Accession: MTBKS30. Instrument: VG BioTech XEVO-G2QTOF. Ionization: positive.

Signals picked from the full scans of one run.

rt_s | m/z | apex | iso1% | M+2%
195 | 200.128 | 6.7e2 | - | -
196 | 201.123 | 1.0e2 | - | -
196 | 84.043 | 1.1e2 | - | -
204 | 135.048 | 9.3e1 | - | -
206 | 603.220 | 2.7e3 | 34 | -
206 | 297.074 | 5.8e2 | - | -
207 | 163.035 | 1.6e2 | - | -
207 | 295.058 | 5.4e1 | - | -
213 | 86.096 | 1.1e3 | 7 | -
213 | 235.181 | 1.5e3 | 21 | -
218 | 115.085 | 3.9e1 | - | -
218 | 603.217 | 9.3e2 | 47 | 24
219 | 297.077 | 3.2e2 | - | -
219 | 411.154 | 1.5e2 | - | -
219 | 411.135 | 5.5e1 | - | -
220 | 604.234 | 2.0e2 | - | -
220 | 115.083 | 3.4e1 | - | -
222 | 72.081 | 6.1e1 | - | -
222 | 103.051 | 2.3e2 | - | -
223 | 202.122 | 1.0e3 | 12 | -
223 | 131.049 | 1.8e3 | 8 | -
223 | 219.149 | 1.2e3 | - | -
223 | 103.055 | 4.3e2 | - | -
225 | 220.144 | 5.6e1 | - | -
231 | 650.221 | 3.7e2 | - | -
233 | 630.203 | 6.2e2 | 34 | -
233 | 509.177 | 4.1e2 | - | -
234 | 648.211 | 1.8e3 | - | -
234 | 631.198 | 2.6e2 | - | -
234 | 649.224 | 4.3e2 | - | -
234 | 651.230 | 1.5e2 | - | -
234 | 632.183 | 6.1e1 | - | -
234 | 650.245 | 4.5e1 | - | -
234 | 649.204 | 3.5e2 | - | -
234 | 510.184 | 5.8e1 | - | -
236 | 491.182 | 2.6e1 | - | -
236 | 651.209 | 6.0e1 | - | -
242 | 147.044 | 5.4e2 | - | -
242 | 119.050 | 6.2e1 | - | -
244 | 777.254 | 9.2e2 | - | -
244 | 779.266 | 1.5e2 | - | -
244 | 779.224 | 4.4e1 | - | -
247 | 287.055 | 9.7e3 | 21 | -
247 | 449.108 | 2.6e3 | 26 | -
247 | 153.020 | 1.7e2 | - | -
251 | 289.066 | 7.8e1 | - | -
266 | 122.026 | 4.0e2 | - | -
266 | 630.204 | 3.3e2 | - | -
267 | 648.211 | 3.6e3 | 38 | 17
267 | 510.185 | 1.9e2 | - | -
267 | 612.201 | 1.6e2 | - | -
267 | 463.190 | 9.0e1 | - | -
267 | 463.166 | 9.2e1 | - | -
267 | 482.188 | 6.9e1 | - | -
267 | 124.021 | 2.3e1 | - | -
267 | 650.212 | 5.4e2 | 35 | -
267 | 481.184 | 6.3e1 | - | -
268 | 491.183 | 1.4e2 | - | -
268 | 473.146 | 2.1e1 | - | -
269 | 651.235 | 2.7e1 | - | -
270 | 652.229 | 5.5e1 | - | -
271 | 630.201 | 1.5e3 | 31 | 14
271 | 492.162 | 1.1e2 | - | -
272 | 630.207 | 1.2e3 | - | -
272 | 509.184 | 6.7e2 | 35 | -
272 | 631.218 | 2.7e2 | - | -
272 | 173.095 | 1.0e2 | - | -
272 | 333.096 | 9.2e1 | - | -
272 | 361.090 | 2.1e2 | - | -
272 | 651.205 | 7.5e1 | - | -
277 | 834.272 | 8.2e2 | - | -
280 | 510.192 | 2.3e2 | - | -
280 | 631.208 | 2.7e2 | - | -
281 | 648.210 | 7.1e2 | - | -
281 | 511.188 | 1.4e2 | - | -
288 | 527.194 | 1.2e3 | 36 | -
288 | 648.212 | 1.0e4 | 41 | 18
288 | 509.182 | 1.8e3 | 24 | 6
288 | 122.026 | 1.2e3 | - | -
288 | 491.173 | 4.9e2 | 19 | -
288 | 481.183 | 4.4e2 | - | -
288 | 499.197 | 3.6e2 | - | -
288 | 630.195 | 2.8e2 | - | -
288 | 88.038 | 1.0e2 | - | -
291 | 401.184 | 2.7e1 | - | -
292 | 602.212 | 4.2e1 | - | -
292 | 630.185 | 1.9e2 | - | -
294 | 648.212 | 4.1e3 | 36 | 15
294 | 122.027 | 4.9e2 | - | -
294 | 528.203 | 1.5e2 | - | -
294 | 632.215 | 9.2e1 | - | -
294 | 423.147 | 4.3e1 | - | -
294 | 630.214 | 2.9e2 | - | -
294 | 481.193 | 2.1e2 | - | -
294 | 510.190 | 1.9e2 | - | -
294 | 482.188 | 8.1e1 | - | -
294 | 499.188 | 9.7e1 | - | -
294 | 492.182 | 7.7e1 | - | -
300 | 161.094 | 2.3e1 | - | -
302 | 608.158 | 1.9e2 | - | -
302 | 607.136 | 4.0e2 | - | -
303 | 607.158 | 2.8e2 | - | -
306 | 203.074 | 5.0e1 | - | -
307 | 463.186 | 9.7e1 | - | -
307 | 173.096 | 5.0e2 | - | -
307 | 155.085 | 2.7e2 | - | -
307 | 197.094 | 1.8e2 | - | -
307 | 147.080 | 1.5e2 | - | -
308 | 187.111 | 1.2e2 | - | -
308 | 131.084 | 7.2e1 | - | -
309 | 481.184 | 3.2e2 | - | -
309 | 492.170 | 1.8e2 | - | -
309 | 159.079 | 1.8e2 | - | -
309 | 145.104 | 9.9e1 | - | -
310 | 179.087 | 1.0e2 | - | -
310 | 511.167 | 6.2e1 | - | -
310 | 135.084 | 5.8e1 | - | -
310 | 361.088 | 1.7e2 | - | -
312 | 445.174 | 5.5e1 | - | -
314 | 509.181 | 3.1e3 | 43 | 11
314 | 491.165 | 7.4e2 | 21 | -
314 | 473.154 | 3.4e2 | - | -
314 | 171.073 | 1.2e2 | - | -
314 | 177.088 | 4.2e1 | - | -
314 | 171.080 | 2.3e2 | - | -
314 | 492.187 | 1.5e2 | - | -
315 | 473.175 | 1.5e2 | - | -
315 | 223.080 | 7.8e1 | - | -
315 | 482.198 | 4.8e1 | - | -
315 | 195.086 | 4.3e1 | - | -
315 | 173.099 | 4.2e1 | - | -
317 | 493.182 | 3.2e2 | - | -
317 | 475.177 | 2.1e2 | - | -
317 | 185.099 | 3.6e1 | - | -
318 | 591.155 | 7.0e2 | - | -
318 | 187.074 | 1.3e2 | - | -
319 | 494.179 | 1.8e2 | - | -
323 | 147.079 | 4.3e1 | - | -
325 | 452.143 | 2.4e1 | - | -
326 | 527.191 | 2.0e3 | 31 | -
326 | 481.191 | 3.7e2 | - | -
327 | 171.080 | 1.1e2 | - | -
327 | 463.186 | 1.1e2 | - | -
327 | 499.196 | 1.0e2 | - | -
327 | 473.157 | 4.1e1 | - | -
329 | 491.164 | 2.2e2 | 33 | -
329 | 159.078 | 8.3e1 | - | -
329 | 467.165 | 5.9e1 | - | -
329 | 429.157 | 4.6e1 | - | -
330 | 509.181 | 7.7e2 | - | -
330 | 510.194 | 1.5e2 | - | -
330 | 485.191 | 1.1e2 | - | -
331 | 509.165 | 1.4e2 | - | -
331 | 529.194 | 1.6e2 | - | -
332 | 481.184 | 3.2e2 | - | -
333 | 481.195 | 2.5e2 | - | -
333 | 463.173 | 9.7e1 | - | -
336 | 241.084 | 4.2e1 | - | -
337 | 510.186 | 4.3e1 | - | -
337 | 529.183 | 6.2e1 | - | -
338 | 511.175 | 5.1e1 | - | -
342 | 491.167 | 2.0e2 | - | -
342 | 509.183 | 1.1e3 | 36 | -
342 | 481.192 | 1.0e2 | - | -
342 | 107.048 | 2.5e1 | - | -
347 | 125.061 | 1.4e2 | - | -
347 | 598.190 | 1.5e2 | - | -
348 | 597.202 | 5.7e2 | - | -
348 | 599.198 | 9.3e1 | - | -
350 | 485.217 | 9.4e1 | - | -
352 | 493.194 | 2.0e2 | - | -
353 | 483.202 | 1.6e3 | 24 | 5
353 | 609.168 | 8.7e2 | 28 | -
355 | 447.172 | 6.0e1 | - | -
356 | 484.218 | 1.7e2 | - | -
356 | 611.169 | 4.8e1 | - | -
362 | 171.080 | 1.8e2 | - | -
362 | 509.181 | 2.8e3 | 36 | 7
362 | 491.170 | 2.7e3 | 38 | -
362 | 201.089 | 8.9e1 | - | -
362 | 173.088 | 3.9e1 | - | -
363 | 463.179 | 4.0e2 | - | -
363 | 493.184 | 1.9e2 | - | -
363 | 155.086 | 1.3e2 | - | -
363 | 183.078 | 1.3e2 | - | -
363 | 197.098 | 1.1e2 | - | -
363 | 131.082 | 9.9e1 | - | -
363 | 147.081 | 8.7e1 | - | -
363 | 213.082 | 5.8e1 | - | -
370 | 509.186 | 1.0e2 | - | -
373 | 512.202 | 8.1e1 | - | -
374 | 511.195 | 3.0e2 | - | -
374 | 512.214 | 6.5e1 | - | -
374 | 495.186 | 4.6e1 | - | -
378 | 405.290 | 1.2e2 | - | -
378 | 441.308 | 7.8e1 | - | -
378 | 707.364 | 5.3e2 | - | -
378 | 441.297 | 7.6e1 | - | -
378 | 405.279 | 1.8e2 | - | -
380 | 197.095 | 2.1e1 | - | -
380 | 171.078 | 2.2e2 | - | -
380 | 491.181 | 1.1e2 | - | -
381 | 509.181 | 3.2e3 | - | -
381 | 511.193 | 1.8e2 | - | -
381 | 463.176 | 3.4e1 | - | -
381 | 445.165 | 9.6e1 | - | -
385 | 565.204 | 4.9e2 | - | -
387 | 391.269 | 5.5e1 | - | -
388 | 536.236 | 1.5e2 | - | -
388 | 153.091 | 7.0e1 | - | -
388 | 143.083 | 4.6e1 | - | -
389 | 553.259 | 1.7e2 | - | -
396 | 493.185 | 2.6e2 | - | -
396 | 185.097 | 8.4e1 | - | -
397 | 201.087 | 7.9e1 | - | -
397 | 494.186 | 1.1e2 | - | -
398 | 527.192 | 5.7e3 | 32 | 7
398 | 509.181 | 3.4e3 | 38 | -
398 | 491.174 | 9.5e2 | - | -
398 | 465.154 | 4.2e2 | - | -
398 | 511.197 | 1.6e2 | - | -
398 | 159.083 | 1.2e2 | - | -
398 | 473.158 | 1.0e2 | - | -
399 | 171.080 | 1.4e2 | - | -
399 | 357.149 | 4.8e1 | - | -
401 | 225.084 | 4.0e1 | - | -
403 | 528.204 | 1.2e2 | - | -
403 | 491.174 | 6.8e1 | - | -
405 | 509.188 | 1.0e2 | - | -
406 | 509.169 | 5.5e1 | - | -
414 | 153.091 | 7.4e1 | - | -
414 | 265.158 | 5.8e1 | - | -
415 | 534.222 | 2.0e2 | - | -
416 | 533.220 | 3.0e2 | - | -
416 | 533.232 | 2.3e2 | - | -
418 | 533.214 | 2.3e2 | - | -
441 | 230.249 | 3.3e2 | - | -
461 | 197.100 | 3.4e1 | - | -
462 | 155.084 | 6.0e1 | - | -
462 | 476.185 | 7.7e1 | - | -
462 | 195.084 | 7.4e1 | - | -
462 | 145.062 | 6.4e1 | - | -
462 | 495.189 | 4.2e1 | - | -
463 | 495.198 | 9.6e1 | - | -
463 | 143.085 | 6.3e1 | - | -
463 | 433.160 | 2.8e1 | - | -
463 | 511.196 | 3.3e3 | 33 | 7
463 | 493.185 | 2.0e3 | - | -
463 | 451.165 | 2.7e2 | - | -
463 | 171.080 | 1.3e2 | - | -
463 | 387.152 | 6.8e1 | - | -
463 | 387.167 | 4.3e1 | - | -
465 | 475.176 | 4.5e2 | - | -
465 | 451.172 | 2.5e2 | - | -
465 | 341.151 | 1.0e2 | - | -
465 | 209.096 | 5.7e1 | - | -
466 | 475.163 | 2.0e2 | - | -
466 | 495.175 | 5.5e1 | - | -
466 | 457.156 | 4.4e1 | - | -
467 | 129.070 | 6.4e1 | - | -
471 | 494.183 | 5.3e1 | - | -
548 | 520.345 | 4.2e2 | - | -
548 | 184.073 | 6.7e2 | - | -
549 | 520.338 | 4.2e2 | - | -
635 | 111.021 | 3.6e1 | - | -
653 | 267.273 | 7.0e1 | - | -
654 | 81.068 | 4.1e1 | - | -
655 | 109.098 | 6.7e1 | - | -
660 | 549.260 | 8.2e1 | - | -
661 | 637.266 | 3.6e3 | 47 | -
661 | 559.234 | 2.2e3 | - | -
661 | 619.254 | 1.7e3 | 44 | 7
661 | 587.236 | 2.6e2 | 54 | -
662 | 636.258 | 3.9e2 | - | -
663 | 518.228 | 2.0e1 | - | -
667 | 621.273 | 6.8e3 | 40 | 11
667 | 561.253 | 1.2e3 | - | -
667 | 533.258 | 3.4e2 | - | -
667 | 593.259 | 7.2e1 | - | -
667 | 474.217 | 1.2e2 | - | -
669 | 562.265 | 1.8e2 | - | -
672 | 591.255 | 8.1e1 | - | -
672 | 593.275 | 4.5e3 | - | -
673 | 533.267 | 2.4e2 | - | -
681 | 546.252 | 9.3e2 | - | -
684 | 564.264 | 6.5e1 | - | -
684 | 565.284 | 3.7e1 | - | -
684 | 606.292 | 4.4e2 | - | -
684 | 575.254 | 2.4e2 | - | -
684 | 433.227 | 1.7e2 | - | -
684 | 579.298 | 1.7e2 | - | -
684 | 473.216 | 1.2e2 | - | -
684 | 492.251 | 9.4e1 | - | -
684 | 506.260 | 5.7e1 | - | -
685 | 607.291 | 4.1e4 | 44 | 10
685 | 547.270 | 5.9e3 | 42 | -
685 | 461.231 | 1.2e3 | 34 | -
685 | 460.225 | 6.8e2 | - | -
685 | 515.239 | 9.8e1 | - | -
685 | 608.231 | 9.5e1 | - | -
685 | 487.244 | 7.9e1 | - | -
685 | 459.264 | 4.6e1 | - | -
686 | 459.216 | 2.6e2 | - | -
686 | 505.231 | 2.1e2 | - | -
686 | 431.188 | 1.8e2 | - | -
686 | 474.235 | 1.6e2 | - | -
686 | 473.234 | 1.4e2 | - | -
686 | 576.265 | 1.3e2 | - | -
686 | 519.282 | 1.0e2 | 23 | -
686 | 433.210 | 8.5e1 | - | -
686 | 432.207 | 8.5e1 | - | -
688 | 549.259 | 1.9e2 | - | -
688 | 550.286 | 5.5e1 | - | -
697 | 785.459 | 2.7e3 | 65 | 22
706 | 149.929 | 1.5e2 | - | -
712 | 813.491 | 4.8e3 | 50 | 21
725 | 108.902 | 5.0e1 | - | -
729 | 149.929 | 1.0e2 | - | -
732 | 817.502 | 1.3e2 | - | -
733 | 815.502 | 2.8e2 | - | -
734 | 816.494 | 2.1e2 | - | -
739 | 147.931 | 2.2e2 | - | -
741 | 108.907 | 5.9e1 | - | -
746 | 108.904 | 7.6e1 | - | -
748 | 147.931 | 1.9e2 | - | -
748 | 149.933 | 9.6e1 | - | -
754 | 108.907 | 7.5e1 | - | -
763 | 108.904 | 5.9e1 | - | -
811 | 97.969 | 6.1e1 | - | -
819 | 97.970 | 4.3e1 | - | -
833 | 97.968 | 3.5e1 | - | -
873 | 97.969 | 6.0e1 | - | -
878 | 97.969 | 5.4e1 | - | -
